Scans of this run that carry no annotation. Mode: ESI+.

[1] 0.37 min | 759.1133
Ion m/z,abundance
121.0645,3503
122.0686,215
138.0907,1343
139.0935,264
622.0287,10000
623.0317,1531
624.0364,266

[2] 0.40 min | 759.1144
Ion m/z,abundance
121.0637,3662
122.0666,303
138.0915,1381
139.0933,202
622.0294,10000
623.0285,1406
624.0317,326

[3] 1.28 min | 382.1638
Ion m/z,abundance
84.9595,746
138.0208,781
156.0323,1220
174.0421,433
184.0278,10000
185.0289,700
192.0537,304
202.0378,8374
203.0390,692
220.0489,3755
221.0528,670
255.1005,270
283.0986,1946
284.0973,267
301.1046,259
331.2239,213

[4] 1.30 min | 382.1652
Ion m/z,abundance
84.9592,608
138.0216,657
156.0329,1483
174.0439,443
184.0280,10000
185.0311,468
192.0543,572
202.0383,9272
203.0419,763
220.0486,3042
221.0538,263
255.1024,345
283.0964,1508
301.1073,448

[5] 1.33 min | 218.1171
Ion m/z,abundance
84.9600,891
100.0735,992
122.0573,10000
125.0026,430
128.0523,805
137.0594,4136
138.0222,1681
146.0643,2076
156.0069,587
156.0308,1838
172.0053,1109
174.0207,679
174.0453,1914
176.9812,425
190.0125,643
192.0536,805

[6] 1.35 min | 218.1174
Ion m/z,abundance
119.0481,814
122.0571,10000
123.0584,464
128.0535,1846
137.0601,6455
138.0224,2605
140.0677,1267
146.0651,1647
156.0116,1417
156.0345,1797
157.0399,597
172.0047,645
174.0220,579
174.0457,663
185.9846,603

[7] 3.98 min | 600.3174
Ion m/z,abundance
70.0660,272
72.0809,206
86.0968,407
101.0708,210
110.0702,267
120.0788,344
129.1032,208
130.0853,237
136.0764,387
143.1197,244
167.0705,1322
168.0692,224
181.0492,10000
182.0521,844
185.1285,371
186.1236,745
187.1449,345
209.0805,1162
216.0997,227
230.0789,325
499.1240,248
517.1374,241

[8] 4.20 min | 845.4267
Ion m/z,abundance
86.0976,1276
101.0732,736
155.0809,1466
173.0902,598
185.0923,763
203.1024,10000
216.0959,815
234.1250,1019
242.1523,848
262.1154,966
301.1869,533
316.1900,947
329.1796,795
330.1912,645
362.1961,579
375.1994,1880
446.2383,1190
474.2108,592
531.2707,612
669.3307,559
763.3497,664
842.4587,1170

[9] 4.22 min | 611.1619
Ion m/z,abundance
86.0979,458
97.0649,381
120.0805,333
137.0563,527
151.0391,971
167.0709,447
168.0732,295
179.0695,1460
180.1011,409
181.0495,10000
182.0531,1335
185.1620,434
201.1245,506
238.0744,309
312.1100,340
313.1225,388
343.1658,756
344.1684,1235
345.1703,458
409.1730,302
452.1856,430
483.2322,302

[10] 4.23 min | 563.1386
Ion m/z,abundance
110.0710,299
120.0788,610
124.0765,358
136.0762,622
137.0587,2510
138.0669,320
151.0386,10000
152.0414,1093
159.0868,279
164.0675,320
179.0696,1302
180.1007,410
187.1072,2546
187.1443,267
205.0944,256
215.1401,555
284.1567,296
298.1019,323
315.1688,288
485.1585,532
503.1614,686
504.1659,366

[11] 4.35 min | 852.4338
Ion m/z,abundance
86.0977,987
147.0782,616
155.0795,848
173.0918,1018
187.1060,673
199.1075,648
216.0962,905
217.1183,10000
218.1215,2231
219.1199,792
228.1296,622
234.1236,1459
244.1276,7314
245.1321,1144
262.1216,497
306.1403,509
329.1831,629
330.2030,848
358.1830,603
375.1979,1471
523.7451,534
673.2874,497

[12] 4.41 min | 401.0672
Ion m/z,abundance
174.0249,283
199.0748,679
200.0766,271
227.0708,276
228.0756,263
237.0588,276
255.0651,10000
256.0681,1429
265.0173,353
274.0379,3457
275.0442,823
283.0425,2405
284.0503,267
293.0115,2922
294.0157,731
301.0376,364
311.0228,2893
312.0257,541
329.0331,5361
330.0373,814
339.0231,271
347.0372,456

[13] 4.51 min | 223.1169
Ion m/z,abundance
125.0162,975
126.0250,2202
127.0317,1092
145.0881,870
146.0607,424
146.0930,461
158.0971,484
159.0674,1014
160.1143,469
170.0753,1587
171.0785,439
172.0758,448
173.0828,1748
174.0908,9170
175.0949,1335
185.0981,746
187.1008,610
188.1060,2786
202.1216,10000
203.1261,638
205.0523,571
220.0789,909

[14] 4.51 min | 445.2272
Ion m/z,abundance
154.1341,953
184.0879,524
185.0948,645
188.1074,2368
189.1110,260
202.1223,3027
203.1255,234
216.1095,466
216.1380,10000
217.1422,2073
233.0868,1199
248.1072,422
291.1922,211
294.1601,494
295.1690,211
326.1303,862
327.1380,1097
328.1447,297
342.1568,345
401.2345,3369
402.2377,605
403.2398,350

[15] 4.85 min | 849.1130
Ion m/z,abundance
271.0607,8467
272.0622,1307
273.0652,358
309.0078,1555
310.0130,255
327.0193,2186
328.0221,330
345.0280,4282
346.0311,755
363.0366,4871
364.0416,797
389.2668,276
444.0321,683
464.2794,615
565.0709,982
579.0589,10000
580.0629,3286
581.0632,949
597.0707,7788
598.0743,2457
599.0798,886
600.0746,276

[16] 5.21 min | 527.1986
Ion m/z,abundance
213.1659,1419
253.1933,1937
393.2122,7881
394.2090,2477
395.2942,2005
399.2116,1453
411.2214,10000
412.2221,4101
429.2313,7626
447.2381,8034
455.3007,5202
456.3200,1734
465.2524,2624
473.3107,9695
474.3095,3695
483.2666,2477
490.3403,1667
491.1722,1408
492.1741,1419
508.3450,2500
509.1838,2523
527.2004,8704

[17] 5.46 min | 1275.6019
Ion m/z,abundance
109.0283,3496
110.0324,257
127.0375,608
139.0396,700
141.0180,540
159.0273,246
163.0587,487
169.0491,10000
170.0518,1071
177.0399,286
211.0608,1038
271.0822,1383
272.0829,278
331.1024,4993
332.1075,775
403.3353,250
421.3433,1427
422.3477,487
439.3591,1353
440.3607,596
457.3693,1060
458.3672,250

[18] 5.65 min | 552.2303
Ion m/z,abundance
163.1456,414
215.1812,477
357.2785,654
395.2259,7842
396.2276,2460
397.2299,439
413.2368,10000
414.2386,3279
431.2467,4038
432.2503,1318
449.2602,659
493.1920,9702
494.1941,2629
495.1948,1109
511.2039,9927
512.2061,2761
513.2091,894
529.2138,6196
530.2183,2233
531.2129,522
547.2254,1036
548.2278,567

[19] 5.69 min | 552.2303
Ion m/z,abundance
180.1017,4492
303.1690,1229
329.1188,1462
347.1280,1508
365.1368,1008
395.2270,8047
396.2317,2067
413.2356,10000
414.2417,3528
427.0833,837
431.2472,4106
432.2519,779
493.1940,8730
494.1965,2333
495.1944,953
511.2031,9473
512.2091,2313
513.2048,959
529.2128,8657
530.2148,2441
547.2233,2151
548.2258,754

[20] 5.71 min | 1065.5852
Ion m/z,abundance
180.1016,1276
303.1703,10000
304.1735,1920
305.1768,354
468.2507,1526
469.2543,512
593.3342,2428
594.3347,1015
595.3394,257
615.3163,350
653.1331,341

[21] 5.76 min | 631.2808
Ion m/z,abundance
180.1012,1158
181.1039,608
303.1707,1072
329.1175,5684
330.1204,653
341.1206,762
347.1274,10000
348.1320,1582
359.1257,1111
365.1383,6294
366.1414,1179
377.1404,735
382.1243,346
400.1357,448
401.1396,549
452.1845,1824
506.1994,2245
507.2029,792
508.2134,3860
509.2112,1149
524.2082,476
631.2804,9355

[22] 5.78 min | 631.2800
Ion m/z,abundance
180.1016,1395
258.0208,1194
329.1193,6616
330.1238,1045
341.1170,881
347.1281,10000
348.1319,1464
359.1282,1236
365.1382,6074
366.1405,1537
377.1342,614
382.1192,409
383.1329,585
400.1343,463
401.1404,844
452.1850,1853
453.1940,499
506.1981,1860
507.1990,807
508.2093,3032
509.2177,1151
631.2802,7827

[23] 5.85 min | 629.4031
Ion m/z,abundance
413.2666,639
431.2374,267
449.2549,348
629.4020,10000

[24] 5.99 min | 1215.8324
Ion m/z,abundance
431.2490,280
805.5286,557
806.5354,239
823.5400,10000
824.5427,5234
825.5463,1530
826.5518,305
841.5513,660
842.5519,384
1215.8309,399

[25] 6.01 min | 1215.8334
Ion m/z,abundance
805.5308,229
823.5401,10000
824.5444,4939
825.5465,1425
826.5515,308

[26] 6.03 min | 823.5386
Ion m/z,abundance
355.2642,724
357.2765,902
413.2635,1307
429.2384,2908
430.2381,994
431.2452,2327
432.2491,852
435.2481,2446
447.2412,1177
449.2577,1882
465.2530,2104
467.2672,994
624.3727,1127
624.8679,1305
625.3790,1464
625.8795,783
626.8846,724
805.5254,1011
806.5315,972
820.5174,933
821.5224,9951
823.5378,10000

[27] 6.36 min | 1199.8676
Ion m/z,abundance
415.2819,10000
416.2855,2600
417.2885,432
433.2924,1307
434.2959,338
807.5740,1647
808.5778,876
809.5807,250

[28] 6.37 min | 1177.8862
Ion m/z,abundance
339.2683,1138
340.2713,291
357.2791,10000
358.2823,4583
359.2855,564
375.2892,2864
376.2926,769
393.2997,319
767.5822,435
768.5859,258
785.5928,2135
786.5962,1190
787.6003,327

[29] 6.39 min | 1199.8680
Ion m/z,abundance
413.2666,465
415.2822,10000
416.2857,2573
417.2886,399
433.2928,1307
434.2961,339
807.5744,1682
808.5778,923
809.5814,253

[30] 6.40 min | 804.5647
Ion m/z,abundance
339.2675,232
357.2788,3416
358.2817,891
411.2647,321
413.2660,6665
414.2700,1510
415.2815,10000
416.2845,1838
417.2891,200
433.2931,1440
434.2965,231
608.4207,453
608.9196,367

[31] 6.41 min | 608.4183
Ion m/z,abundance
161.1312,427
195.1361,460
247.1681,427
261.1829,451
339.2701,462
357.2783,10000
358.2829,2581
402.2586,471
402.7641,451
410.2587,658
411.2655,410
413.2358,568
429.2321,1868
430.2356,530
431.2474,2834
432.2520,737
447.2415,2937
448.2448,887
449.2573,2622
450.2603,839
465.2544,523
467.2675,1064

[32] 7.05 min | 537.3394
Ion m/z,abundance
177.0921,226
215.0919,315
495.3499,294
511.3460,335
537.3395,10000

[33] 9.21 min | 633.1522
Ion m/z,abundance
73.0471,372
123.0431,286
209.0744,245
211.0979,454
223.0605,572
224.0637,248
225.0624,251
237.1096,293
287.0106,413
299.0636,346
355.0678,381
356.0767,502
357.0668,839
358.0695,397
359.0320,251
361.0233,388
633.1486,10000

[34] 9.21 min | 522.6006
Ion m/z,abundance
123.0416,1097
181.0831,409
193.0841,514
298.3477,567
520.2618,404
522.5985,10000

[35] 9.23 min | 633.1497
Ion m/z,abundance
123.0427,337
223.0616,463
225.0471,646
267.0005,311
268.9985,285
283.0427,220
285.0080,262
286.0089,298
299.0609,528
300.0630,204
301.0595,442
302.0512,225
343.0191,350
355.0704,541
356.0710,500
357.0667,1059
358.0642,403
361.0271,463
371.0986,225
373.0954,390
633.1509,10000

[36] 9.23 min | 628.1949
Ion m/z,abundance
137.0083,727
167.0563,1030
207.0279,787
223.0630,5981
224.0655,727
225.0428,2014
266.9991,2463
281.0492,1570
282.0541,646
285.0074,3528
286.0059,1014
297.0848,813
299.0638,2827
300.0652,1176
341.0183,1146
355.0688,10000
356.0674,2035
357.0675,2771
359.0276,2009
360.0303,757
371.1000,2029
429.0876,591

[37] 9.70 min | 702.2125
Ion m/z,abundance
73.0490,1196
223.0633,5303
225.0442,2463
266.9999,882
281.0516,3162
285.0119,2795
286.0083,1379
297.0789,1060
299.0632,3257
301.0579,1013
341.0201,1196
342.0194,936
355.0696,10000
356.0740,2576
357.0634,1984
359.0284,4648
360.0288,1539
371.1006,2925
372.1021,1048
429.0913,1907
430.0878,1836
445.1185,983

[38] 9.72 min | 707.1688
Ion m/z,abundance
73.0481,252
80.9472,199
123.0426,339
223.0634,214
269.0005,280
282.0517,216
283.0487,242
285.0117,313
299.0647,346
301.0566,206
303.0238,199
341.0140,267
355.0721,405
356.0719,507
357.0595,385
358.0629,257
431.0835,262
707.1661,10000

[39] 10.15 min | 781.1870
Ion m/z,abundance
73.0469,480
181.0837,342
223.0659,464
224.0649,376
281.0510,696
282.0512,356
285.0060,547
299.0595,805
300.0659,367
301.0673,435
341.0170,376
343.0122,414
355.0713,1665
356.0692,1166
357.0682,1743
359.0309,542
360.0317,352
371.1003,461
372.0999,464
373.0990,504
431.0869,570
781.1878,10000

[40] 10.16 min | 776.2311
Ion m/z,abundance
223.0626,2395
224.0636,876
225.0459,873
267.0012,1210
281.0527,2047
282.0517,1132
285.0091,1479
297.0806,1068
299.0610,3828
300.0620,1337
301.0594,918
341.0172,2015
355.0689,10000
356.0692,3228
357.0687,2284
359.0307,2930
360.0246,1385
371.0993,4741
373.0944,1223
429.0890,2450
430.0833,895
445.1176,989

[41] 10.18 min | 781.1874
Ion m/z,abundance
123.0394,613
149.0405,759
195.0978,506
223.0642,905
281.0487,594
286.0042,506
299.0652,1138
301.0592,829
355.0723,1960
356.0698,1682
357.0697,2366
359.0710,481
361.0272,1119
371.0992,1018
373.1098,626
431.0911,702
781.1876,10000

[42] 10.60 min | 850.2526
Ion m/z,abundance
223.0632,1627
225.0430,889
266.9983,617
281.0509,1130
285.0081,1746
297.0837,807
299.0620,2593
341.0195,1572
342.0178,630
355.0697,10000
356.0698,2700
357.0676,1578
359.0278,2463
360.0286,699
371.1022,3130
372.0999,1061
373.0976,985
429.0883,2321
430.0896,831
431.0840,491
445.1160,766
503.1117,595

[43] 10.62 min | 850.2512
Ion m/z,abundance
149.0439,938
223.0652,1919
225.0405,904
266.9956,1087
281.0537,1226
285.0127,1974
286.0148,954
297.0805,1076
299.0617,3083
341.0183,1121
342.0186,1048
355.0689,10000
356.0720,3206
357.0695,1853
359.0324,2230
361.0246,743
371.1029,3616
372.0999,1703
373.0969,915
429.0899,2607
430.0891,1165
445.1176,743

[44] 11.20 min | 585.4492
Ion m/z,abundance
123.0389,861
195.0957,442
197.0802,872
209.0763,539
211.0926,545
223.0924,511
251.1227,872
309.1308,436
321.2043,442
355.1671,442
529.3864,935
582.3753,574
583.2660,459
583.3239,499
583.3800,608
585.4476,10000

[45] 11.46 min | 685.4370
Ion m/z,abundance
685.4367,10000

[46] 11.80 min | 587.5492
Ion m/z,abundance
123.0411,606
147.0026,524
158.9655,852
165.0562,486
177.0893,802
181.0858,549
197.0792,1237
293.1353,486
585.2982,650
587.5513,10000

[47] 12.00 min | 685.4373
Ion m/z,abundance
123.0413,674
158.9635,1290
226.9520,797
295.1540,596
309.1426,577
336.1752,531
367.1632,609
437.2240,629
446.9752,622
682.4285,538
683.3710,512
683.4402,583
685.4372,10000

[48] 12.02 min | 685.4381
Ion m/z,abundance
148.9810,552
175.0337,661
181.0820,559
216.9236,1050
221.1165,648
226.9529,988
251.1339,995
263.1271,702
295.1546,586
683.4486,593
685.4357,10000

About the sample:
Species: Acinonyx jubatus
Mass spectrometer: maXis
Sample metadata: health: healthy; treatment: original diet (Special Beef); method: C18 positive ESI maXis; material: feces
Title: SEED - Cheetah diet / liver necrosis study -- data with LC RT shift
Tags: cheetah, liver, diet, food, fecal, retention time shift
